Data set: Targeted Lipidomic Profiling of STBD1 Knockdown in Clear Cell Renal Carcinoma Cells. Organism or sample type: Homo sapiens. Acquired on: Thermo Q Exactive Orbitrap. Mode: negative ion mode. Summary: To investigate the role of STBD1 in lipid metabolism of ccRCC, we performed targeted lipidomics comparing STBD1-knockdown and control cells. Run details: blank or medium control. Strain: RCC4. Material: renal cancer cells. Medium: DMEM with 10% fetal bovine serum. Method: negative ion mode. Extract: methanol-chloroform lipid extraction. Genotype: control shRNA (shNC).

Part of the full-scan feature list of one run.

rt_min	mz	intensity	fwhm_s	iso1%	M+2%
12.00	862.578	1.1e5	7	52	-
12.00	742.577	6.3e4	13	52	-
12.00	976.549	3.8e4	11	-	-
12.00	1031.745	3.8e4	5	-	-
12.00	299.259	3.8e4	77	-	-
12.00	232.915	1.5e4	8	-	-
12.03	840.574	1.2e5	13	61	-
12.03	726.524	1.1e5	7	48	-
12.03	724.526	9.1e4	8	65	-
12.03	758.592	8.6e4	7	68	-
12.03	908.561	7.1e4	10	47	-
12.03	848.617	5.4e4	10	82	-
12.03	780.594	5.2e4	13	56	-
12.03	924.548	2.5e4	8	-	-
12.03	365.888	2.1e4	51	-	-
12.03	799.670	2.0e4	11	-	-
12.03	275.880	1.4e4	16	-	-
12.03	362.876	1.4e4	33	-	-
12.03	872.565	1.3e4	11	-	-
12.06	927.679	1.4e5	13	54	17
12.06	822.602	9.3e4	8	42	-
12.06	995.664	7.0e4	15	60	21
12.06	880.689	5.1e4	7	61	-
12.06	1002.565	3.6e4	18	43	-
12.06	1063.653	3.5e4	10	53	-
12.06	1044.537	3.0e4	8	-	-
12.06	870.662	2.7e4	16	-	-
12.06	1131.640	2.5e4	8	68	-
12.08	1004.726	1.2e5	7	68	-
12.08	778.567	9.7e4	8	-	-
12.08	657.561	5.8e4	10	-	-
12.08	824.618	5.0e4	15	-	-
12.08	1072.713	4.5e4	7	-	-
12.08	850.665	2.0e4	7	61	-
12.08	325.863	1.9e4	54	-	-
12.08	255.822	1.7e4	16	-	-
12.08	764.581	1.4e4	13	-	-
12.08	229.108	1.3e4	54	-	-
12.08	267.848	1.2e4	11	-	-
12.11	806.612	3.8e4	10	-	-
